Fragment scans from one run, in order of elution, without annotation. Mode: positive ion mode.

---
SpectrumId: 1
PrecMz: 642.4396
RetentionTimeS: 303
mzs: [105.070, 119.092, 184.073, 205.119, 284.295, 350.342, 354.373, 354.398, 363.168, 385.301, 415.273, 415.355, 419.233, 446.372, 478.344, 478.389, 492.407, 505.355, 575.368, 592.430, 592.469, 592.502, 625.402, 625.425]
intensities: [6, 9, 15, 8, 24, 9, 98, 8, 6, 11, 6, 7, 4, 9, 12, 43, 17, 9, 6, 12, 100, 5, 22, 31]

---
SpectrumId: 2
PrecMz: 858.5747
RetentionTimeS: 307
mzs: [59.062, 184.072, 675.420, 675.542, 858.571]
intensities: [3, 13, 4, 69, 100]

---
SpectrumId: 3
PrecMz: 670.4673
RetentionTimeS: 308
mzs: [119.085, 147.115, 165.090, 174.147, 177.089, 219.059, 239.236, 279.092, 305.036, 325.310, 385.296, 387.367, 411.368, 417.156, 427.357, 429.372, 433.380, 445.366, 458.420, 461.397, 487.232, 487.370, 519.370, 653.386, 653.446, 670.465]
intensities: [14, 5, 5, 6, 16, 6, 5, 7, 4, 21, 11, 5, 9, 44, 4, 39, 5, 20, 100, 85, 13, 6, 17, 8, 17, 18]

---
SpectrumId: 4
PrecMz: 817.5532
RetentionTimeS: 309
mzs: [184.072, 219.172, 688.393, 717.556, 744.456, 782.568, 784.582, 792.586, 802.589, 810.601, 817.555]
intensities: [22, 6, 11, 6, 5, 9, 100, 20, 55, 24, 40]

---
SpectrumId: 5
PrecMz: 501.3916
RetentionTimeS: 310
mzs: [147.017, 147.119, 153.052, 216.978, 229.000, 335.177, 376.368, 417.158, 417.361, 452.369, 453.380, 483.374, 501.389]
intensities: [4, 4, 5, 4, 10, 5, 8, 83, 5, 9, 9, 11, 100]

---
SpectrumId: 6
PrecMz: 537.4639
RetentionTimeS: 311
mzs: [59.062, 229.001, 271.206, 305.036, 335.179, 360.196, 378.267, 387.788, 399.307, 417.157, 453.362, 461.397, 483.381, 501.388, 501.429, 537.465]
intensities: [26, 5, 4, 6, 5, 4, 4, 4, 6, 37, 7, 5, 12, 100, 6, 22]

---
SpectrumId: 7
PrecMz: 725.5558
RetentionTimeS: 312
mzs: [184.072, 514.457, 638.449, 697.523, 725.555]
intensities: [6, 32, 43, 100, 13]

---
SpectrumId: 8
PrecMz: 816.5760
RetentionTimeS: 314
mzs: [184.072, 327.254, 352.355, 436.341, 623.501, 678.548, 747.488, 756.552, 766.571, 784.580, 788.585, 806.563, 816.570]
intensities: [43, 5, 6, 8, 5, 37, 11, 6, 31, 100, 9, 75, 56]

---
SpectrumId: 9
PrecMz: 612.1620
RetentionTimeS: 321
mzs: [131.049, 131.085, 149.023, 151.073, 159.018, 159.079, 167.069, 175.076, 215.083, 223.061, 225.045, 253.121, 281.048, 285.008, 297.080, 298.094, 299.063, 355.070, 371.102, 373.076, 401.375, 429.369, 431.352, 461.395, 523.263, 523.289, 595.145, 612.161]
intensities: [5, 7, 6, 6, 14, 39, 21, 4, 5, 44, 14, 6, 11, 7, 80, 6, 100, 93, 9, 14, 5, 6, 41, 16, 56, 4, 24, 68]

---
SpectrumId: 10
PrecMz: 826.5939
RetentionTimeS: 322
mzs: [184.073, 639.495, 664.466, 723.538, 728.523, 758.569, 763.487, 782.572, 800.578, 804.552, 808.584, 822.558, 826.593]
intensities: [33, 6, 6, 22, 4, 9, 10, 4, 93, 5, 100, 58, 90]

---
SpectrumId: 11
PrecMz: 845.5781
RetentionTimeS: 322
mzs: [184.073, 639.492, 723.540, 758.565, 763.486, 800.574, 808.584, 822.559, 826.592, 845.573]
intensities: [32, 4, 10, 7, 6, 52, 100, 35, 75, 16]

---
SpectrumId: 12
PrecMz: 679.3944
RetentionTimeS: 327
mzs: [184.073, 366.372, 388.353, 519.364, 653.437, 670.463]
intensities: [12, 14, 6, 5, 100, 40]

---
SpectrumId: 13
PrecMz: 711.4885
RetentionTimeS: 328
mzs: [184.073, 701.556, 711.492]
intensities: [65, 100, 51]

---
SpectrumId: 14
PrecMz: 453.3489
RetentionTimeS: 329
mzs: [165.090, 187.036, 429.372]
intensities: [10, 71, 100]

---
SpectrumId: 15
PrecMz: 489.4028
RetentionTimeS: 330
mzs: [59.062, 187.036, 429.372, 431.351, 453.333, 489.404]
intensities: [32, 11, 7, 5, 79, 100]

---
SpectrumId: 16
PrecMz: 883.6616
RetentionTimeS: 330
mzs: [431.350, 437.354, 453.332, 489.403, 883.673]
intensities: [5, 4, 63, 100, 62]

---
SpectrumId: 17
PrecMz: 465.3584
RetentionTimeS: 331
mzs: [149.022, 165.090, 167.069, 413.341, 429.371, 430.375, 431.350, 432.358, 447.346]
intensities: [6, 11, 9, 4, 12, 40, 100, 7, 7]

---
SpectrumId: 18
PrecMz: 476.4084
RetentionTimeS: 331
mzs: [167.069, 430.374, 431.350, 469.363]
intensities: [7, 21, 66, 100]

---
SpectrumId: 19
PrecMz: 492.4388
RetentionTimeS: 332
mzs: [167.069, 429.370, 430.373, 431.349, 447.351, 469.363, 476.406, 492.440]
intensities: [8, 9, 16, 89, 5, 100, 4, 8]

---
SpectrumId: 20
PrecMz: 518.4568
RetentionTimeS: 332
mzs: [88.113, 167.069, 429.369, 430.376, 431.351, 432.359, 447.345, 469.361, 492.408, 492.444, 518.452]
intensities: [11, 6, 11, 16, 72, 6, 6, 100, 5, 8, 11]

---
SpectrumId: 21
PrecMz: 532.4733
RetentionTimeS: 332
mzs: [102.127, 167.070, 429.371, 430.374, 431.352, 469.363, 469.401, 476.414, 492.399, 492.439, 518.455, 532.470]
intensities: [5, 8, 16, 16, 90, 100, 5, 5, 7, 15, 24, 10]

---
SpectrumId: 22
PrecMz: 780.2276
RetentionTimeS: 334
mzs: [184.072, 299.066, 300.062, 301.058, 355.069, 356.069, 357.067, 358.068, 359.066, 361.025, 371.101, 372.101, 373.099, 374.098, 375.097, 431.086, 433.084, 447.116, 448.116, 449.116, 505.104, 507.101, 721.476, 745.191, 780.228]
intensities: [73, 5, 3, 5, 5, 4, 11, 5, 4, 4, 5, 6, 15, 5, 6, 6, 4, 7, 3, 5, 4, 4, 3, 12, 100]

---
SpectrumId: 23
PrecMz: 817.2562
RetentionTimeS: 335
mzs: [59.062, 184.073, 219.173, 780.227, 780.550, 799.603, 800.518, 817.256]
intensities: [8, 11, 8, 16, 100, 4, 5, 76]

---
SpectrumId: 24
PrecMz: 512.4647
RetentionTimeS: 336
mzs: [85.031, 137.060, 139.073, 144.099, 165.089, 191.103, 203.123, 204.131, 316.258, 327.204, 340.354, 399.370, 427.356, 428.357, 428.384, 445.364, 453.395, 512.464]
intensities: [4, 5, 7, 4, 13, 6, 15, 15, 5, 4, 37, 4, 13, 7, 9, 88, 6, 100]

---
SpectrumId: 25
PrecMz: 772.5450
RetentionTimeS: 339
mzs: [184.072, 528.473, 566.487, 652.465, 690.481, 711.539, 721.509, 721.578, 749.555, 752.523, 766.537, 772.548]
intensities: [43, 17, 10, 21, 12, 100, 5, 42, 52, 34, 60, 36]

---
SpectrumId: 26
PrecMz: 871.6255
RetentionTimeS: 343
mzs: [754.536, 822.481, 871.625]
intensities: [13, 100, 23]

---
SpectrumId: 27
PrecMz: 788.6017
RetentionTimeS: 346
mzs: [184.072, 715.572, 730.535, 770.604, 788.596]
intensities: [34, 79, 100, 9, 68]

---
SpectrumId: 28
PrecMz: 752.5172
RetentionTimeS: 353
mzs: [184.073, 413.268, 429.371, 445.365, 489.392, 569.453, 689.554, 693.440, 699.567, 717.585, 725.560, 752.519]
intensities: [73, 4, 18, 10, 29, 7, 51, 9, 10, 100, 4, 60]

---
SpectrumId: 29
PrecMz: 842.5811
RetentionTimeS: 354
mzs: [184.072, 780.550, 804.549, 830.565, 842.575]
intensities: [21, 14, 16, 100, 4]

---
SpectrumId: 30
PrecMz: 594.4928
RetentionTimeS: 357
mzs: [88.111, 104.109, 127.108, 327.255, 327.278, 355.275, 355.289, 516.423]
intensities: [26, 9, 16, 100, 19, 54, 81, 78]

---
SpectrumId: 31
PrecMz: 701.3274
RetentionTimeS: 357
mzs: [184.073, 327.249, 327.259, 355.284, 516.428, 594.490]
intensities: [53, 18, 7, 36, 21, 100]

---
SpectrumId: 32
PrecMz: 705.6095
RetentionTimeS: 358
mzs: [184.073, 185.076, 186.077, 703.572]
intensities: [100, 23, 9, 5]

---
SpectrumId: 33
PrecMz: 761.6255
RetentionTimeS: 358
mzs: [184.073, 185.076, 186.077, 703.574, 705.581]
intensities: [53, 10, 4, 55, 100]

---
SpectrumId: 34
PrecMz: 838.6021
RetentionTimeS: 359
mzs: [184.073, 780.552, 806.568, 838.611]
intensities: [45, 69, 100, 19]

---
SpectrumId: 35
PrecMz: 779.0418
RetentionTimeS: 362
mzs: [146.981, 184.072, 574.488, 595.468, 596.471, 719.459, 720.463, 744.553]
intensities: [4, 17, 5, 15, 21, 13, 28, 100]

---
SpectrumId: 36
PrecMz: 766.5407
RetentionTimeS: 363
mzs: [184.073, 756.552, 766.534]
intensities: [55, 100, 31]

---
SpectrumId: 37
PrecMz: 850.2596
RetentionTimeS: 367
mzs: [184.073, 223.062, 297.081, 299.061, 355.069, 359.027, 371.100, 373.078, 429.087, 445.119, 503.106, 519.137, 782.567, 815.212, 832.582, 850.250]
intensities: [31, 3, 3, 8, 34, 8, 31, 3, 13, 18, 4, 3, 62, 13, 3, 100]

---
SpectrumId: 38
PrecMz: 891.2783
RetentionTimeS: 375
mzs: [59.062, 184.073, 806.566, 891.273]
intensities: [7, 86, 100, 43]

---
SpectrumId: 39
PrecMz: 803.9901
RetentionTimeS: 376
mzs: [184.072, 579.531, 580.535, 581.540, 621.484, 745.474, 770.568, 782.564, 783.571, 784.575]
intensities: [33, 7, 11, 53, 5, 4, 100, 17, 19, 5]

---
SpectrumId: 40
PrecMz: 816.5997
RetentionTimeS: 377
mzs: [184.072, 579.533, 580.535, 581.538, 621.483, 745.474, 758.565, 770.564, 782.566, 783.571, 784.574, 803.592, 804.548, 806.567, 807.569, 808.573, 809.584]
intensities: [72, 5, 8, 30, 21, 19, 93, 87, 44, 43, 15, 26, 100, 45, 61, 38, 11]

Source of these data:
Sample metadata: run type: pooled QC
Project: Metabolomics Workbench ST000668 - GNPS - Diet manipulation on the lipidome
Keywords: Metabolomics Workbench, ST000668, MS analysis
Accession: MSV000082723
